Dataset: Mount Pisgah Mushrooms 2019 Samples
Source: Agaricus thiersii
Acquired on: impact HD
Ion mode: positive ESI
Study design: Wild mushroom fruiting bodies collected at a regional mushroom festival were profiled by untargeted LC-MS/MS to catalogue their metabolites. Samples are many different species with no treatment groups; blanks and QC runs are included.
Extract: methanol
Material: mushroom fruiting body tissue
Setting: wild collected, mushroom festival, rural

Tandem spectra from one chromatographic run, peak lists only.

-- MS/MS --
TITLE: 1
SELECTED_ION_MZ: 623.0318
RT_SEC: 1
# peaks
- 289.9294 (47)
- 331.9438 (63)
- 351.9518 (60)
- 393.9614 (162)
- 413.9696 (93)
- 415.9659 (89)
- 455.9826 (127)
- 457.9760 (56)
- 475.9898 (142)
- 477.9846 (274)
- 540.0046 (812)
- 541.0059 (91)
- 558.0151 (281)
- 623.0323 (999)

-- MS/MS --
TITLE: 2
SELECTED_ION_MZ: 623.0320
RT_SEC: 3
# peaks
- 291.9261 (35)
- 331.9421 (60)
- 351.9516 (67)
- 393.9621 (155)
- 413.9702 (103)
- 415.9669 (86)
- 455.9822 (136)
- 475.9901 (140)
- 477.9845 (273)
- 478.9873 (48)
- 540.0037 (716)
- 541.0110 (87)
- 558.0153 (201)
- 623.0323 (999)

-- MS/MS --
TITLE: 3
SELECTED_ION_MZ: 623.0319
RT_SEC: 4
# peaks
- 289.9326 (41)
- 331.9442 (65)
- 351.9508 (54)
- 353.9452 (40)
- 393.9644 (133)
- 413.9695 (90)
- 415.9665 (87)
- 455.9825 (127)
- 475.9892 (131)
- 477.9857 (301)
- 540.0043 (769)
- 541.0084 (82)
- 558.0141 (240)
- 623.0317 (999)

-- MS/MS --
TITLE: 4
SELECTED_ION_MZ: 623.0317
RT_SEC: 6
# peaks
- 289.9305 (58)
- 331.9439 (59)
- 351.9516 (48)
- 393.9632 (148)
- 413.9697 (86)
- 415.9665 (120)
- 455.9837 (147)
- 457.9759 (53)
- 475.9884 (131)
- 477.9849 (308)
- 540.0032 (711)
- 541.0086 (91)
- 558.0139 (234)
- 623.0321 (999)

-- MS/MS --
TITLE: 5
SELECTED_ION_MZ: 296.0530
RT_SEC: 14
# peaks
- 71.0399 (26)
- 86.0653 (265)
- 104.0781 (999)
- 105.0816 (43)
- 112.8679 (188)
- 114.8656 (106)
- 116.0429 (39)
- 236.9758 (189)
- 296.0533 (70)

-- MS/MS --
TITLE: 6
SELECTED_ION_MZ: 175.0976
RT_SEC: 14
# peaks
- 70.0313 (999)
- 71.0347 (45)
- 84.0434 (56)
- 116.0438 (98)
- 118.0579 (113)
- 130.0728 (129)
- 158.0692 (71)
- 175.0972 (75)

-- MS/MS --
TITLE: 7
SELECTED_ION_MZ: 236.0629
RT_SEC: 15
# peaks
- 84.0131 (36)
- 84.9970 (42)
- 86.0289 (50)
- 87.0133 (101)
- 104.0779 (999)
- 105.0825 (79)
- 117.0746 (36)
- 118.0584 (310)
- 118.0944 (39)
- 130.0227 (34)
- 131.0455 (93)
- 143.0314 (35)
- 144.0768 (82)
- 162.0903 (62)

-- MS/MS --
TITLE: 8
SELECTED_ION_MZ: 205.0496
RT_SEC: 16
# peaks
- 70.0320 (119)
- 71.0261 (57)
- 84.9969 (999)
- 88.0577 (66)
- 96.0176 (83)
- 116.0428 (56)
- 118.0573 (62)
- 128.0441 (134)
- 129.0518 (94)
- 132.0748 (202)
- 144.0435 (54)
- 144.0782 (64)
- 158.1041 (222)
- 205.0498 (168)

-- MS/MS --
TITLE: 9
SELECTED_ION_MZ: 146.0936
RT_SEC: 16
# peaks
- 70.0318 (57)
- 84.0129 (986)
- 84.0486 (293)
- 84.9974 (42)
- 87.0135 (999)
- 88.0182 (124)
- 130.0236 (165)
- 144.0776 (309)
- 146.0934 (373)

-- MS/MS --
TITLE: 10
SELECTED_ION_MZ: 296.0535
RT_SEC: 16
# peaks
- 86.0650 (236)
- 104.0784 (628)
- 112.8681 (999)
- 114.8658 (472)
- 116.0435 (65)
- 117.9786 (64)
- 120.0555 (42)
- 144.0412 (39)
- 161.9727 (323)
- 222.9724 (101)
- 230.1228 (46)
- 236.9751 (196)
- 261.9124 (56)
- 296.0542 (72)

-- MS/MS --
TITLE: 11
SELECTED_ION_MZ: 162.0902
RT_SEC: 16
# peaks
- 60.0462 (52)
- 70.0322 (48)
- 73.9918 (42)
- 84.0138 (105)
- 84.0518 (49)
- 84.9973 (462)
- 101.0307 (120)
- 102.0624 (747)
- 103.0109 (660)
- 103.0682 (60)
- 104.0148 (62)
- 160.1281 (42)
- 162.0903 (999)

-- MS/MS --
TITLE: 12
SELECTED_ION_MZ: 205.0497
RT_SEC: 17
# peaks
- 70.0313 (430)
- 71.0270 (129)
- 84.0496 (113)
- 84.9972 (999)
- 86.0654 (214)
- 116.0438 (126)
- 118.0595 (156)
- 129.0523 (118)
- 132.0755 (140)
- 138.0296 (119)
- 144.0775 (140)
- 158.1052 (299)
- 203.1324 (178)
- 205.0503 (838)

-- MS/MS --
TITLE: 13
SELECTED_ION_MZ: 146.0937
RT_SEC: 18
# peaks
- 84.0131 (999)
- 84.0500 (492)
- 84.9990 (55)
- 85.0529 (36)
- 87.0135 (887)
- 88.0177 (107)
- 91.0238 (36)
- 98.0443 (47)
- 102.0265 (72)
- 114.9986 (33)
- 130.0244 (133)
- 144.0771 (289)
- 146.0942 (259)

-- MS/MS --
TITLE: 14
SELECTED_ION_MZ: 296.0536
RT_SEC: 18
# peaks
- 84.0488 (77)
- 86.0658 (290)
- 104.0786 (999)
- 112.8684 (722)
- 114.8659 (430)
- 116.0447 (124)
- 117.9795 (109)
- 120.0545 (129)
- 161.9725 (261)
- 212.1087 (75)
- 230.1220 (190)
- 236.9766 (338)
- 258.1186 (105)
- 296.0556 (83)

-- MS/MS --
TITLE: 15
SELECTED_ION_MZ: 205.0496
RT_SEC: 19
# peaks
- 70.0317 (355)
- 71.0283 (177)
- 84.0127 (217)
- 84.0503 (107)
- 84.9968 (999)
- 86.0656 (143)
- 96.0153 (93)
- 116.0438 (102)
- 132.0759 (106)
- 138.0299 (107)
- 144.0783 (143)
- 158.1056 (233)
- 203.1294 (128)
- 205.0503 (258)

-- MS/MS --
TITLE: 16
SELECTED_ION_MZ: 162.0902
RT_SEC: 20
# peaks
- 83.0177 (42)
- 84.0139 (173)
- 84.0487 (95)
- 84.9972 (482)
- 91.0243 (58)
- 98.0305 (177)
- 98.0691 (64)
- 101.0304 (48)
- 102.0629 (735)
- 103.0108 (648)
- 103.0674 (54)
- 105.0186 (46)
- 120.0534 (170)
- 162.0903 (999)

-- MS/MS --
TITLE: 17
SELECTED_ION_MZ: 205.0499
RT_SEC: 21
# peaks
- 70.0319 (69)
- 82.0340 (248)
- 84.0131 (145)
- 84.0499 (66)
- 84.9975 (999)
- 86.0659 (313)
- 96.0138 (95)
- 100.0458 (73)
- 128.0455 (168)
- 132.0769 (119)
- 138.0300 (105)
- 144.0429 (74)
- 144.0785 (138)
- 158.1043 (69)

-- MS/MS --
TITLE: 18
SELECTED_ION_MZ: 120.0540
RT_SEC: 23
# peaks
- 77.0063 (565)
- 78.0097 (43)
- 80.0159 (46)
- 91.0238 (450)
- 92.0265 (60)
- 93.0386 (49)
- 95.0188 (216)
- 102.0174 (45)
- 103.0254 (999)
- 104.0286 (100)
- 105.0163 (317)
- 106.0211 (29)
- 118.0391 (81)
- 120.0541 (204)

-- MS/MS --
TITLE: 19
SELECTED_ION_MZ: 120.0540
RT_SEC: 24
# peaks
- 77.0065 (491)
- 78.0093 (41)
- 91.0241 (381)
- 92.0300 (28)
- 93.0283 (33)
- 95.0197 (230)
- 102.0187 (108)
- 103.0252 (999)
- 104.0282 (120)
- 105.0160 (302)
- 106.0201 (49)
- 117.0317 (26)
- 118.0374 (110)
- 120.0540 (139)

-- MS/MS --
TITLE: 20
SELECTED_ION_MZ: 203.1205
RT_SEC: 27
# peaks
- 69.0363 (38)
- 70.0333 (46)
- 84.0119 (55)
- 84.9978 (53)
- 86.0655 (999)
- 96.0523 (41)
- 98.0684 (44)
- 128.0463 (52)
- 130.0393 (108)
- 132.0765 (106)
- 142.0622 (43)
- 156.0795 (38)
- 157.0522 (49)
- 158.0954 (105)

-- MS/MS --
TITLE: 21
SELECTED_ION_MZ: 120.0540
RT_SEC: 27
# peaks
- 77.0061 (606)
- 78.0101 (46)
- 91.0238 (478)
- 92.0279 (26)
- 93.0384 (42)
- 95.0194 (171)
- 96.0228 (25)
- 102.0175 (89)
- 103.0254 (999)
- 104.0290 (155)
- 105.0159 (333)
- 106.0206 (24)
- 118.0368 (81)
- 120.0536 (150)

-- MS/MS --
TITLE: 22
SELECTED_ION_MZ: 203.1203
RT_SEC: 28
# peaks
- 82.0348 (42)
- 84.0131 (95)
- 84.9976 (73)
- 86.0657 (999)
- 87.0714 (37)
- 96.0141 (39)
- 98.0661 (43)
- 128.0453 (59)
- 130.0389 (96)
- 132.0757 (170)
- 142.0619 (44)
- 144.0409 (72)
- 157.0549 (61)
- 158.0956 (215)

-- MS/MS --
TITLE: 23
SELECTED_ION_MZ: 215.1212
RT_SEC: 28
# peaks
- 70.0315 (389)
- 72.0479 (610)
- 73.0508 (23)
- 84.0489 (55)
- 84.9978 (48)
- 86.0659 (43)
- 116.0434 (999)
- 117.0440 (36)
- 125.0810 (26)
- 132.0554 (25)
- 145.0515 (77)
- 168.0906 (31)
- 168.1160 (23)
- 172.0665 (26)

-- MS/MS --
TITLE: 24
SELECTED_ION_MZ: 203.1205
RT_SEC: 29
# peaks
- 82.0337 (53)
- 84.0134 (136)
- 84.0491 (45)
- 86.0306 (48)
- 86.0655 (999)
- 98.0672 (106)
- 128.0441 (100)
- 130.0261 (48)
- 130.0389 (67)
- 132.0765 (136)
- 142.0622 (53)
- 144.0446 (54)
- 146.0365 (48)
- 158.0951 (214)

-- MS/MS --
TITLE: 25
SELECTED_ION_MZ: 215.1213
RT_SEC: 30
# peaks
- 70.0315 (366)
- 71.0351 (23)
- 72.0476 (556)
- 84.0501 (75)
- 86.0651 (35)
- 98.0278 (25)
- 116.0437 (999)
- 117.0456 (38)
- 125.0822 (30)
- 145.0520 (68)
- 168.1167 (29)
- 196.1125 (30)

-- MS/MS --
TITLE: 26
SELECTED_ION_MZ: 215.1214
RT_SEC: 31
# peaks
- 70.0318 (290)
- 72.0479 (440)
- 73.0517 (26)
- 84.0489 (72)
- 86.0643 (21)
- 110.0420 (36)
- 114.0274 (25)
- 116.0436 (999)
- 117.0480 (29)
- 121.0497 (24)
- 125.0816 (53)
- 145.0520 (85)
- 152.0981 (22)
- 196.1128 (32)

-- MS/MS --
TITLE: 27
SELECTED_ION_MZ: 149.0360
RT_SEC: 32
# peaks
- 77.0067 (421)
- 79.0222 (260)
- 84.0127 (360)
- 84.0496 (39)
- 91.0232 (157)
- 93.0406 (53)
- 95.0192 (241)
- 102.0188 (79)
- 103.0257 (999)
- 104.0282 (129)
- 105.0161 (354)
- 119.0462 (34)
- 120.0553 (48)
- 121.0382 (34)

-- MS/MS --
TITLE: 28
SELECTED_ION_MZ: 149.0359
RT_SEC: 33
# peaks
- 77.0064 (466)
- 78.0099 (48)
- 79.0226 (234)
- 80.0250 (62)
- 84.0130 (296)
- 85.0154 (40)
- 91.0236 (208)
- 93.0395 (46)
- 95.0195 (181)
- 102.0173 (59)
- 103.0257 (999)
- 104.0291 (135)
- 105.0161 (277)
- 122.0362 (47)

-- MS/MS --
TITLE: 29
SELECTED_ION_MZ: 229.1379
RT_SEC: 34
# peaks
- 70.0315 (446)
- 72.0477 (81)
- 84.0499 (62)
- 84.9973 (523)
- 86.0654 (964)
- 87.0664 (57)
- 104.0291 (45)
- 116.0433 (999)
- 120.0535 (155)
- 121.0567 (259)
- 126.0407 (76)
- 144.0783 (53)
- 173.0628 (58)
- 182.1080 (90)

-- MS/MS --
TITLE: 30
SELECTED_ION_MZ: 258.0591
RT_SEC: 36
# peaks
- 83.0286 (335)
- 84.0132 (999)
- 86.0653 (620)
- 98.9553 (107)
- 104.0781 (278)
- 124.0132 (189)
- 124.9736 (464)
- 129.0402 (92)
- 132.0764 (303)
- 166.0411 (90)
- 184.0531 (380)
- 196.1247 (183)
- 197.1086 (389)
- 242.1339 (263)

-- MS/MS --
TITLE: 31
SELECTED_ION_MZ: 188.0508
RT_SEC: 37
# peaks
- 86.0654 (40)
- 91.0237 (196)
- 115.0268 (334)
- 116.0321 (74)
- 117.0317 (158)
- 118.0382 (999)
- 119.0416 (83)
- 127.0277 (32)
- 142.0408 (228)
- 143.0487 (680)
- 144.0558 (288)
- 146.0362 (340)
- 155.0371 (49)
- 170.0381 (103)

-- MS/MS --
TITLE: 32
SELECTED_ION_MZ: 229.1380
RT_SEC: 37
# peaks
- 69.0359 (46)
- 70.0318 (342)
- 71.0355 (49)
- 72.0476 (141)
- 84.0499 (58)
- 84.9974 (705)
- 86.0655 (871)
- 87.0682 (53)
- 116.0435 (999)
- 120.0548 (61)
- 121.0576 (64)
- 126.0406 (55)
- 182.1082 (66)
- 229.1365 (49)

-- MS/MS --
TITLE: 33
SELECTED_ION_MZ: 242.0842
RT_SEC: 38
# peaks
- 83.0277 (173)
- 84.0135 (279)
- 84.0504 (171)
- 84.9970 (999)
- 86.0660 (258)
- 134.0715 (141)
- 140.0838 (87)
- 141.0772 (93)
- 144.0770 (73)
- 178.0698 (71)
- 185.0600 (160)
- 196.1253 (65)
- 197.1089 (79)
- 242.0835 (256)

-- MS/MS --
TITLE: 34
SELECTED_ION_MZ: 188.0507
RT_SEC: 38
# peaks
- 86.0653 (44)
- 91.0241 (215)
- 115.0269 (365)
- 116.0320 (82)
- 117.0313 (165)
- 118.0382 (999)
- 119.0416 (80)
- 142.0410 (251)
- 143.0489 (678)
- 144.0559 (266)
- 146.0362 (298)
- 147.0397 (37)
- 155.0376 (53)
- 170.0386 (99)

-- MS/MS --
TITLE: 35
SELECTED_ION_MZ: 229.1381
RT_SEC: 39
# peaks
- 69.0366 (75)
- 70.0318 (353)
- 72.0475 (109)
- 84.0493 (63)
- 84.9973 (679)
- 86.0655 (957)
- 87.0688 (33)
- 116.0438 (999)
- 117.0463 (60)
- 126.0401 (43)
- 129.0519 (42)
- 144.0788 (99)
- 173.0607 (63)
- 182.1072 (81)

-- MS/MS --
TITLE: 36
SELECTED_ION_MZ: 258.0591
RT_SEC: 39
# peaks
- 83.0288 (266)
- 84.0133 (999)
- 86.0651 (682)
- 101.0418 (53)
- 102.0256 (86)
- 104.0786 (220)
- 124.0136 (129)
- 124.9733 (388)
- 129.0396 (87)
- 132.0768 (376)
- 184.0530 (254)
- 196.1263 (129)
- 197.1092 (304)
- 242.1343 (320)

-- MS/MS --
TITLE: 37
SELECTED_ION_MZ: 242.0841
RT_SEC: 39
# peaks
- 83.0286 (141)
- 84.0140 (222)
- 84.0499 (160)
- 84.9973 (999)
- 85.9996 (91)
- 86.0660 (155)
- 93.9991 (61)
- 132.0782 (104)
- 134.0717 (102)
- 178.0650 (78)
- 185.0598 (121)
- 196.1250 (62)
- 224.0710 (71)
- 242.0851 (270)

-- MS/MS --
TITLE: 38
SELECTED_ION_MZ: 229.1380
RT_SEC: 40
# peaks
- 69.0363 (62)
- 70.0314 (358)
- 72.0473 (90)
- 84.0490 (30)
- 84.9971 (638)
- 86.0655 (894)
- 87.0681 (40)
- 114.0367 (28)
- 116.0438 (999)
- 117.0467 (52)
- 126.0403 (30)
- 144.0774 (60)
- 173.0598 (44)
- 182.1082 (69)

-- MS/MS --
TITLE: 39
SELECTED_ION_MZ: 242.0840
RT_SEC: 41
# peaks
- 70.0325 (48)
- 83.0290 (75)
- 84.0132 (317)
- 84.0493 (127)
- 84.9969 (999)
- 86.0657 (171)
- 129.0776 (44)
- 132.0753 (64)
- 134.0718 (103)
- 141.0775 (65)
- 144.0791 (93)
- 185.0607 (77)
- 223.0930 (51)
- 242.0836 (188)

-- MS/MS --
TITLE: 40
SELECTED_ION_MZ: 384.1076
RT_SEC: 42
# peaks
- 120.0538 (30)
- 136.0367 (99)
- 146.0362 (56)
- 162.0549 (170)
- 188.0477 (166)
- 192.0320 (123)
- 205.0781 (26)
- 206.0483 (95)
- 220.1010 (29)
- 234.0457 (147)
- 252.0577 (999)
- 253.0596 (102)
- 384.1054 (44)

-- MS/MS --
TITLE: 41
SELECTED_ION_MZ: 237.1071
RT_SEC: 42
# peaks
- 93.0397 (31)
- 103.0254 (138)
- 105.0413 (26)
- 120.0540 (999)
- 121.0573 (89)
- 130.0403 (25)
- 132.0559 (119)
- 134.0601 (30)
- 135.0656 (20)
- 166.0636 (24)
- 177.1174 (44)
- 192.0819 (28)

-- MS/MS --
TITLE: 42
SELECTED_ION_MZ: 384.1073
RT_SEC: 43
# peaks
- 120.0545 (30)
- 136.0367 (97)
- 146.0361 (60)
- 148.0388 (24)
- 162.0554 (201)
- 188.0480 (178)
- 192.0316 (127)
- 205.0791 (25)
- 206.0489 (92)
- 234.0460 (146)
- 252.0576 (999)
- 253.0608 (97)
- 384.1072 (32)

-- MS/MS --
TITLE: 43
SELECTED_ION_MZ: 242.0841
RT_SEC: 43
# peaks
- 83.0176 (71)
- 84.0134 (131)
- 84.0496 (68)
- 84.9972 (999)
- 86.0650 (223)
- 101.0310 (68)
- 110.0426 (54)
- 132.0769 (74)
- 141.0810 (58)
- 144.0770 (106)
- 158.0592 (57)
- 185.0605 (150)
- 196.0695 (71)
- 242.0848 (150)

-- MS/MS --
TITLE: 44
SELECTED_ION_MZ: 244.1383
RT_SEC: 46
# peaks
- 83.0177 (123)
- 84.0132 (105)
- 84.0491 (79)
- 84.9972 (999)
- 86.0001 (49)
- 86.0655 (139)
- 109.9936 (44)
- 113.0813 (42)
- 116.0450 (45)
- 141.0779 (60)
- 144.0773 (87)
- 182.0410 (44)
- 185.0610 (154)
- 244.1382 (68)

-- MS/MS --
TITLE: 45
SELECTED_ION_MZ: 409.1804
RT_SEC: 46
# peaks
- 118.0380 (22)
- 132.0556 (20)
- 144.0567 (53)
- 146.0363 (256)
- 147.0403 (32)
- 159.0688 (49)
- 188.0508 (999)
- 189.0542 (120)
- 205.0790 (132)

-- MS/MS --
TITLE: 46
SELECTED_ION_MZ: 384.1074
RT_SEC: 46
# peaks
- 116.0434 (22)
- 136.0371 (96)
- 146.0366 (63)
- 162.0552 (233)
- 188.0470 (171)
- 192.0323 (134)
- 205.0782 (29)
- 206.0487 (89)
- 234.0459 (149)
- 252.0577 (999)
- 253.0599 (96)
- 384.1061 (37)

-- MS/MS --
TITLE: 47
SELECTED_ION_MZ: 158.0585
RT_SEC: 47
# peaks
- 69.0001 (234)
- 84.0502 (110)
- 103.0262 (100)
- 105.0411 (98)
- 112.0479 (335)
- 115.0269 (612)
- 116.0222 (133)
- 117.0303 (714)
- 130.0392 (999)
- 132.0557 (745)
- 140.0247 (84)
- 142.0409 (369)
- 143.0489 (67)
- 158.0586 (169)

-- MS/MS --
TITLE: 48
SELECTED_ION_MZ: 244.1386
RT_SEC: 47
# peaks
- 83.0178 (119)
- 84.0119 (55)
- 84.0487 (68)
- 84.9974 (999)
- 86.0011 (30)
- 86.0651 (78)
- 101.0295 (36)
- 113.0809 (37)
- 132.0779 (34)
- 141.0775 (34)
- 144.0777 (65)
- 182.1332 (28)
- 185.0619 (125)
- 244.1406 (54)

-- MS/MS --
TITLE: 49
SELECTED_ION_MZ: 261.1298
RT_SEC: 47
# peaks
- 84.0127 (999)
- 84.0488 (177)
- 86.0657 (673)
- 102.0257 (243)
- 132.0557 (189)
- 132.0762 (397)
- 144.0567 (404)
- 146.0364 (291)
- 154.0994 (132)
- 159.0698 (351)
- 170.0398 (267)
- 197.1088 (213)
- 200.1096 (175)
- 216.0943 (304)

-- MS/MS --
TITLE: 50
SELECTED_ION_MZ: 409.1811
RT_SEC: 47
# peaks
- 132.0558 (23)
- 144.0567 (54)
- 146.0363 (246)
- 147.0402 (25)
- 159.0694 (50)
- 188.0506 (999)
- 189.0541 (119)
- 205.0784 (137)

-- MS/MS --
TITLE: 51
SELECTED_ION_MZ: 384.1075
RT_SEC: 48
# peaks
- 116.0437 (37)
- 136.0372 (97)
- 146.0359 (91)
- 162.0552 (178)
- 188.0494 (279)
- 189.0528 (29)
- 192.0325 (124)
- 205.0791 (43)
- 206.0484 (75)
- 229.1376 (43)
- 234.0459 (117)
- 252.0578 (999)
- 253.0599 (86)
- 384.1076 (36)

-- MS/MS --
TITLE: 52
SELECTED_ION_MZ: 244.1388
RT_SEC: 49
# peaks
- 70.0312 (21)
- 83.0178 (55)
- 84.0142 (32)
- 84.0495 (49)
- 84.9971 (999)
- 86.0016 (25)
- 86.0656 (54)
- 101.0305 (32)
- 129.0514 (32)
- 144.0789 (105)
- 145.0788 (26)
- 182.1356 (27)
- 185.0599 (194)
- 244.1385 (70)

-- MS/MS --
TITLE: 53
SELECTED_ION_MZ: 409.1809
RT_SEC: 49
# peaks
- 118.0378 (27)
- 132.0549 (21)
- 144.0567 (44)
- 146.0363 (270)
- 147.0396 (26)
- 159.0687 (54)
- 188.0508 (999)
- 189.0540 (116)
- 205.0785 (142)

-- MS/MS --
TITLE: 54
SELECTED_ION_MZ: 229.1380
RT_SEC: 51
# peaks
- 69.0354 (38)
- 70.0313 (328)
- 71.0350 (30)
- 72.0473 (269)
- 86.0653 (657)
- 87.0691 (20)
- 116.0434 (999)
- 117.0461 (39)

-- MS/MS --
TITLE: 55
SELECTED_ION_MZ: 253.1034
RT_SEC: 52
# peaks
- 93.0393 (24)
- 103.0251 (79)
- 105.0060 (22)
- 110.0420 (24)
- 120.0539 (999)
- 121.0574 (90)
- 124.0125 (43)
- 131.0221 (27)
- 146.0363 (105)
- 149.0389 (23)
- 162.0696 (26)
- 166.0648 (136)
- 167.0689 (25)
- 207.0953 (36)

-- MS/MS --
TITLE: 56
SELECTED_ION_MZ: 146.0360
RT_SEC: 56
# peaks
- 89.0087 (66)
- 90.0149 (102)
- 91.0243 (999)
- 92.0265 (65)
- 115.0269 (265)
- 116.0312 (105)
- 117.0307 (750)
- 118.0379 (721)
- 119.0411 (63)
- 128.0246 (77)
- 142.0413 (63)
- 143.0486 (431)
- 144.0561 (441)
- 146.0364 (102)

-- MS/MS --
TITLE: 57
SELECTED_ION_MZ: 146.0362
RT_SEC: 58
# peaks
- 90.0163 (90)
- 91.0240 (999)
- 92.0273 (90)
- 115.0267 (246)
- 116.0297 (90)
- 117.0308 (851)
- 118.0377 (752)
- 119.0413 (62)
- 127.0297 (73)
- 128.0254 (42)
- 142.0411 (58)
- 143.0485 (475)
- 144.0555 (520)
- 146.0350 (79)

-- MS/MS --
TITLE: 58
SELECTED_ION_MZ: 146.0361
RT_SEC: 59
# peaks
- 84.0142 (54)
- 89.0075 (63)
- 90.0152 (71)
- 91.0236 (999)
- 92.0266 (66)
- 115.0273 (244)
- 116.0296 (98)
- 117.0309 (657)
- 118.0379 (695)
- 127.0279 (56)
- 142.0411 (68)
- 143.0492 (270)
- 144.0558 (453)
- 146.0365 (80)

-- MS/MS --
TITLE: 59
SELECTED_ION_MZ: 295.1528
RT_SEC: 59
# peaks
- 84.0131 (103)
- 86.0653 (173)
- 91.0242 (144)
- 103.0262 (42)
- 119.0218 (138)
- 120.0540 (446)
- 132.0558 (38)
- 136.0383 (999)
- 137.0531 (64)
- 164.0709 (235)
- 165.0323 (34)
- 166.0644 (157)
- 186.0700 (35)
- 231.0967 (47)

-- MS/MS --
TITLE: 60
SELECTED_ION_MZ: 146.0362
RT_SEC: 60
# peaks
- 84.0120 (68)
- 90.0160 (113)
- 91.0238 (999)
- 92.0262 (85)
- 115.0271 (340)
- 116.0322 (144)
- 117.0303 (902)
- 118.0381 (884)
- 119.0405 (80)
- 127.0286 (69)
- 142.0404 (75)
- 143.0486 (390)
- 144.0558 (437)
- 146.0368 (93)

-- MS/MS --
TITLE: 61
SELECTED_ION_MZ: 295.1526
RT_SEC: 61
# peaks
- 84.0125 (68)
- 86.0656 (154)
- 91.0239 (109)
- 119.0228 (169)
- 120.0543 (410)
- 121.0566 (30)
- 123.0171 (29)
- 136.0390 (999)
- 137.0525 (79)
- 164.0712 (153)
- 165.0316 (45)
- 166.0646 (128)
- 182.0591 (28)
- 188.0516 (27)

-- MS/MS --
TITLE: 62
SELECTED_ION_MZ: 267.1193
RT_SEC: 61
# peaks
- 74.0275 (132)
- 118.0388 (254)
- 120.0541 (999)
- 132.0565 (150)
- 136.0365 (520)
- 143.0487 (76)
- 144.0567 (281)
- 146.0359 (835)
- 147.0392 (107)
- 159.0688 (100)
- 166.0654 (259)
- 170.0390 (91)
- 188.0510 (972)
- 189.0556 (112)

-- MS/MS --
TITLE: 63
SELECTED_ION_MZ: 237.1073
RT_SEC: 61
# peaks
- 103.0258 (75)
- 105.0407 (177)
- 107.0201 (48)
- 117.0311 (120)
- 118.0345 (48)
- 120.0543 (999)
- 121.0563 (71)
- 130.0406 (164)
- 132.0556 (782)
- 133.0605 (84)
- 144.0316 (62)
- 166.0649 (108)
- 172.0532 (59)
- 192.0827 (227)

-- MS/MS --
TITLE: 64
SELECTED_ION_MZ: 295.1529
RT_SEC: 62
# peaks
- 84.0133 (96)
- 86.0654 (202)
- 91.0240 (104)
- 103.0266 (47)
- 119.0226 (97)
- 120.0542 (413)
- 121.0572 (31)
- 132.0557 (44)
- 136.0382 (999)
- 137.0529 (53)
- 164.0712 (176)
- 165.0320 (45)
- 166.0638 (97)
- 186.0345 (33)

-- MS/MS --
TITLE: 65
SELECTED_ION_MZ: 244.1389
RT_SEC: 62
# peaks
- 83.0178 (85)
- 84.0501 (42)
- 84.9973 (999)
- 86.0657 (32)
- 101.0298 (40)
- 116.0447 (27)
- 123.0533 (50)
- 144.0566 (47)
- 144.0777 (102)
- 155.0295 (102)
- 159.0679 (25)
- 185.0594 (128)
- 187.0769 (32)
- 244.1365 (45)

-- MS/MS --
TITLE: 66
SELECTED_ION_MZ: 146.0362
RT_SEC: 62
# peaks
- 84.0132 (180)
- 89.0076 (106)
- 90.0166 (86)
- 91.0237 (999)
- 115.0269 (229)
- 116.0297 (80)
- 117.0304 (596)
- 118.0381 (553)
- 119.0417 (68)
- 128.0263 (104)
- 142.0405 (81)
- 143.0486 (359)
- 144.0559 (429)
- 146.0354 (177)

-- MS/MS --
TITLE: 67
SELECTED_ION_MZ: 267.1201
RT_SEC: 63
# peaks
- 74.0272 (80)
- 118.0370 (140)
- 120.0541 (999)
- 121.0573 (114)
- 132.0555 (81)
- 136.0383 (624)
- 137.0379 (142)
- 144.0577 (209)
- 146.0362 (718)
- 147.0400 (98)
- 159.0677 (117)
- 166.0650 (224)
- 188.0508 (860)
- 205.0798 (73)

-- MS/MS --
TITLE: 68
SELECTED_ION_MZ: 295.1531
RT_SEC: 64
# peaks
- 84.0130 (56)
- 86.0654 (179)
- 91.0243 (73)
- 119.0227 (95)
- 120.0539 (305)
- 136.0378 (999)
- 137.0533 (30)
- 164.0710 (164)
- 165.0323 (49)
- 165.0739 (23)
- 166.0642 (70)
- 182.0591 (28)
- 186.0360 (23)
- 188.0509 (23)

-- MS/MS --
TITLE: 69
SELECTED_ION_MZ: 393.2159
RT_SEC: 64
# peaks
- 116.0439 (107)
- 146.0364 (109)
- 150.0679 (270)
- 164.0851 (197)
- 188.0509 (395)
- 198.0927 (125)
- 212.1102 (262)
- 216.1060 (353)
- 230.1218 (999)
- 231.1248 (131)
- 307.1548 (327)
- 309.1693 (524)
- 355.1784 (299)
- 357.1926 (150)

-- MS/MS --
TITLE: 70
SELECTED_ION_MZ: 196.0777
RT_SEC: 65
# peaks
- 91.0240 (190)
- 93.0391 (100)
- 105.0408 (243)
- 107.0216 (193)
- 108.0280 (129)
- 118.0140 (129)
- 118.0384 (671)
- 119.0446 (226)
- 121.0378 (542)
- 133.0389 (391)
- 135.0433 (403)
- 137.0335 (78)
- 150.0679 (999)
- 151.0708 (151)

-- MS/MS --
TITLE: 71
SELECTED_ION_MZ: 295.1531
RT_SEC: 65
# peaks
- 84.0134 (39)
- 86.0654 (140)
- 91.0241 (59)
- 119.0217 (93)
- 120.0541 (255)
- 121.0578 (27)
- 136.0376 (999)
- 137.0535 (38)
- 164.0719 (185)
- 165.0325 (42)
- 166.0648 (75)
- 186.0360 (28)
- 188.0870 (23)
- 230.0273 (33)

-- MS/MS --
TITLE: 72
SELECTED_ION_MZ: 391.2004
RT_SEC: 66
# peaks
- 86.0653 (90)
- 116.0439 (118)
- 150.0684 (220)
- 164.0856 (207)
- 188.0497 (103)
- 198.0937 (109)
- 212.1106 (200)
- 216.1051 (272)
- 229.1389 (89)
- 230.1223 (999)
- 231.1251 (128)
- 307.1545 (336)
- 309.1691 (442)
- 355.1781 (288)

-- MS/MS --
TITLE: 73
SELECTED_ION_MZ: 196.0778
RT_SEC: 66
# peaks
- 91.0229 (169)
- 103.0251 (123)
- 105.0414 (135)
- 107.0207 (161)
- 108.0272 (99)
- 118.0145 (178)
- 118.0382 (643)
- 119.0433 (140)
- 121.0383 (503)
- 133.0397 (436)
- 135.0428 (354)
- 137.0358 (147)
- 150.0681 (999)
- 151.0712 (100)

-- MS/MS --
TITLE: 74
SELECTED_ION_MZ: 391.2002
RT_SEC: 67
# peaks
- 86.0655 (73)
- 116.0435 (88)
- 150.0686 (148)
- 164.0847 (184)
- 194.0984 (81)
- 198.0929 (135)
- 212.1097 (201)
- 216.1063 (230)
- 230.1223 (999)
- 231.1269 (120)
- 307.1533 (401)
- 309.1685 (356)
- 355.1768 (245)
- 357.1924 (95)

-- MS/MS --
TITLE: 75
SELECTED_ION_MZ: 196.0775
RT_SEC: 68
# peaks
- 91.0238 (178)
- 93.0398 (68)
- 103.0256 (116)
- 105.0418 (115)
- 107.0217 (159)
- 118.0168 (84)
- 118.0383 (642)
- 119.0450 (176)
- 121.0381 (439)
- 123.0541 (84)
- 133.0394 (268)
- 135.0430 (279)
- 150.0677 (999)
- 161.0377 (103)

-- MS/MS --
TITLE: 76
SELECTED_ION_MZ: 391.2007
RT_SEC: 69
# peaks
- 116.0434 (79)
- 150.0681 (174)
- 164.0851 (155)
- 198.0932 (120)
- 210.0948 (76)
- 212.1098 (179)
- 216.1056 (262)
- 229.1372 (81)
- 230.1227 (999)
- 231.1258 (124)
- 307.1545 (347)
- 309.1693 (413)
- 355.1772 (355)
- 357.1938 (107)

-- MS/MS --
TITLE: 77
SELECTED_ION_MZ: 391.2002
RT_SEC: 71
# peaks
- 116.0434 (83)
- 150.0678 (139)
- 164.0851 (159)
- 198.0934 (92)
- 210.0957 (69)
- 212.1107 (202)
- 216.1051 (166)
- 229.1379 (61)
- 230.1223 (999)
- 231.1254 (92)
- 307.1522 (330)
- 309.1698 (318)
- 355.1770 (243)
- 357.1917 (118)

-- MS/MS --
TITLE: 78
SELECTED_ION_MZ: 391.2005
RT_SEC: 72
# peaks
- 116.0436 (127)
- 150.0675 (166)
- 164.0853 (169)
- 198.0928 (83)
- 212.1108 (206)
- 216.1048 (191)
- 230.1220 (999)
- 231.1265 (94)
- 307.1536 (343)
- 308.1555 (78)
- 309.1693 (323)
- 339.1812 (79)
- 355.1769 (287)
- 357.1915 (100)

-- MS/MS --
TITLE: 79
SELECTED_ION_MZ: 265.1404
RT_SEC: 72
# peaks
- 86.0653 (25)
- 93.0414 (26)
- 103.0249 (104)
- 120.0541 (999)
- 121.0569 (83)
- 136.0370 (110)

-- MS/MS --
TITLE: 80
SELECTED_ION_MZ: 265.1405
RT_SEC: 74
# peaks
- 70.0327 (22)
- 103.0262 (112)
- 120.0540 (999)
- 121.0572 (103)
- 136.0380 (72)

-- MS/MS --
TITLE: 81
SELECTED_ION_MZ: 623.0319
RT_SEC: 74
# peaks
- 289.9313 (47)
- 331.9443 (69)
- 393.9611 (132)
- 413.9688 (85)
- 415.9670 (106)
- 455.9835 (126)
- 457.9766 (59)
- 475.9890 (156)
- 477.9846 (234)
- 478.9854 (40)
- 540.0037 (694)
- 541.0071 (94)
- 558.0157 (230)
- 623.0313 (999)

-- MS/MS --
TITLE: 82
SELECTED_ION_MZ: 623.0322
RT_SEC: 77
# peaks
- 331.9440 (56)
- 351.9487 (53)
- 393.9630 (160)
- 413.9696 (98)
- 415.9659 (98)
- 455.9820 (151)
- 457.9791 (37)
- 475.9893 (141)
- 477.9853 (286)
- 478.9850 (49)
- 540.0046 (768)
- 541.0068 (110)
- 558.0156 (247)
- 623.0317 (999)

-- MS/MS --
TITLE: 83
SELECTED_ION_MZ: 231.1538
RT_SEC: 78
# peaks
- 70.0317 (294)
- 72.0477 (999)
- 73.0515 (52)
- 84.0492 (30)
- 86.0655 (521)
- 87.0689 (31)
- 116.0434 (690)
- 117.0468 (54)
- 132.0753 (53)

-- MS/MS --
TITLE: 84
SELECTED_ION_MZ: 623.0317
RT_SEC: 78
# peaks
- 289.9327 (37)
- 331.9442 (64)
- 351.9519 (52)
- 393.9633 (125)
- 413.9705 (69)
- 415.9654 (87)
- 455.9820 (141)
- 457.9782 (43)
- 475.9893 (145)
- 477.9848 (258)
- 540.0041 (718)
- 541.0084 (81)
- 558.0146 (230)
- 623.0311 (999)

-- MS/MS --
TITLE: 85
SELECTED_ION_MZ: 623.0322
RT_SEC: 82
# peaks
- 289.9307 (48)
- 331.9424 (84)
- 351.9504 (47)
- 393.9648 (145)
- 413.9706 (100)
- 415.9642 (109)
- 455.9837 (124)
- 475.9892 (149)
- 477.9849 (280)
- 540.0038 (736)
- 541.0047 (92)
- 558.0164 (223)
- 559.0187 (38)
- 623.0318 (999)

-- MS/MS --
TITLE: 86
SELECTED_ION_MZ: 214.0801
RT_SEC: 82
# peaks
- 84.9294 (23)
- 116.0222 (114)
- 144.0204 (999)
- 144.0561 (140)
- 145.0236 (78)
- 154.0112 (24)
- 155.0143 (20)

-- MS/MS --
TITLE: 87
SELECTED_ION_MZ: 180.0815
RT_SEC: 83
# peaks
- 77.0059 (30)
- 91.0235 (78)
- 93.0400 (63)
- 95.0196 (29)
- 103.0256 (561)
- 104.0289 (50)
- 105.0152 (49)
- 105.0375 (22)
- 120.0539 (999)
- 121.0389 (61)
- 121.0574 (111)

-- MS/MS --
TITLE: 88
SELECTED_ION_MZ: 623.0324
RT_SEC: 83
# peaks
- 331.9427 (47)
- 351.9523 (66)
- 393.9625 (157)
- 413.9697 (84)
- 415.9655 (91)
- 455.9825 (130)
- 457.9808 (51)
- 475.9907 (143)
- 477.9861 (266)
- 540.0035 (752)
- 541.0051 (80)
- 558.0161 (236)
- 623.0319 (999)

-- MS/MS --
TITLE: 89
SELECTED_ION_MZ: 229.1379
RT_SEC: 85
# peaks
- 70.0314 (441)
- 72.0484 (119)
- 79.0225 (60)
- 84.0511 (66)
- 86.0650 (370)
- 91.0244 (83)
- 93.0400 (58)
- 105.0425 (65)
- 107.0191 (233)
- 107.0579 (51)
- 116.0429 (999)
- 121.0400 (56)
- 130.0391 (49)
- 135.0562 (53)

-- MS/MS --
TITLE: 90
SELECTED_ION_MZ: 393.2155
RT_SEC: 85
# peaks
- 116.0427 (126)
- 150.0674 (327)
- 164.0854 (171)
- 182.0968 (117)
- 198.0938 (192)
- 212.1108 (183)
- 216.1051 (462)
- 230.1219 (999)
- 231.1257 (108)
- 307.1539 (344)
- 309.1688 (561)
- 339.1823 (144)
- 355.1772 (292)
- 357.1912 (140)

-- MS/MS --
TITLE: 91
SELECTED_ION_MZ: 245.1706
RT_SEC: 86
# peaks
- 69.0366 (65)
- 83.0183 (43)
- 84.0494 (33)
- 84.9972 (999)
- 86.0012 (59)
- 86.0653 (439)
- 87.0691 (28)
- 101.0304 (24)
- 123.0540 (33)
- 144.0775 (102)
- 155.0299 (79)
- 185.0612 (45)
- 187.0765 (57)
- 202.0681 (25)
